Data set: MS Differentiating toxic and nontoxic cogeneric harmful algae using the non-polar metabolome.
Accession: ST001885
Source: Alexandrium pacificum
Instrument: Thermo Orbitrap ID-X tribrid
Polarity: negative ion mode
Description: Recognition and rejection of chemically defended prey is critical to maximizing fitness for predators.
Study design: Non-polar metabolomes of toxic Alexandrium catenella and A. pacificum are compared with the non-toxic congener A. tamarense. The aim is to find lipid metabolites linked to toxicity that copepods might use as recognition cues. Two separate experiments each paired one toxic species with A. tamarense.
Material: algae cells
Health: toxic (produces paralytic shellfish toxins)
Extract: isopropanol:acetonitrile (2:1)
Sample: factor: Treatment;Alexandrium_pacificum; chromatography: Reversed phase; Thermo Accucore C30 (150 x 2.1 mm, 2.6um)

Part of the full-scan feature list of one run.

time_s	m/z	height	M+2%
239	883.519	5.9e5	-
239	1040.901	4.5e5	24
239	996.658	3.7e5	15
239	772.513	3.5e5	-
239	597.452	3.1e5	-
239	745.541	3.0e5	-
239	632.438	1.9e5	-
239	1107.318	1.7e5	-
239	861.683	1.3e5	-
239	1567.092	1.2e5	58
239	1170.939	1.0e5	-
239	967.508	4.6e5	16
239	1066.917	3.8e5	20
239	771.518	2.9e5	59
239	1239.972	2.0e5	-
239	697.526	1.2e5	-
240	651.484	2.1e5	-
240	705.531	1.9e5	-
240	864.546	1.9e5	-
240	825.541	1.5e5	-
240	786.529	1.5e5	-
240	635.537	1.4e5	-
240	750.551	1.3e5	-
240	459.409	6.5e5	26
240	985.519	5.8e5	22
240	1054.917	5.3e5	22
240	583.414	5.0e5	-
240	383.353	3.4e5	-
240	501.396	3.4e5	-
240	712.492	2.8e5	-
240	790.561	2.6e5	-
240	807.792	1.6e5	-
240	883.848	1.3e5	-
240	565.520	1.3e5	-
240	693.604	1.2e5	-
240	159.975	1.1e5	-
240	815.641	9.8e4	-
241	841.547	6.3e5	22
241	835.569	5.3e5	19
241	675.484	4.1e5	-
241	679.526	2.6e5	-
241	700.492	2.0e5	-
241	724.483	1.8e5	-
241	803.545	1.8e5	-
241	1105.914	1.7e5	-
241	486.428	1.7e5	-
241	537.426	1.3e5	-
241	860.670	1.2e5	-
241	664.596	1.2e5	-
241	1079.898	1.0e5	-
241	678.612	9.8e4	-
241	699.465	5.1e5	-
241	648.453	4.0e5	-
241	715.500	3.1e5	-
241	637.577	2.3e5	-
241	912.583	2.3e5	-
241	1079.955	2.0e5	-
241	655.458	1.6e5	-
241	681.473	1.4e5	-
241	970.527	9.9e4	-
241	889.578	9.7e4	-
242	1080.933	6.2e5	25
242	607.567	2.8e5	-
242	638.581	1.8e5	-
242	784.475	1.5e5	-
242	605.442	1.2e5	-
242	698.467	1.2e5	-
242	547.511	1.0e5	-
242	1025.254	5.7e5	64
242	816.576	5.7e5	13
242	705.542	4.3e5	-
242	551.542	1.3e5	-
242	549.454	1.2e5	-
243	622.586	1.3e5	-
244	1451.016	1.9e5	67
244	561.419	1.7e5	-
244	1592.045	1.0e5	-
244	1616.113	1.1e5	75
245	797.516	5.3e5	-
245	1684.113	1.5e5	-
245	1221.783	1.0e5	-
245	1593.111	4.7e5	61
245	1155.929	2.3e5	-
245	173.436	2.0e5	-
245	1610.019	1.8e5	53
245	859.667	1.8e5	-
245	743.522	1.2e5	-
245	681.531	1.1e5	-
246	619.567	3.4e5	-
246	873.537	2.9e5	-
246	734.506	2.2e5	-
246	621.582	2.1e5	-
246	798.573	1.9e5	-
246	521.459	1.8e5	-
246	925.620	1.8e5	-
246	1015.530	1.1e5	-
246	815.495	1.0e5	-
246	627.484	1.0e5	-
246	537.018	9.9e4	-
246	745.526	3.4e5	15
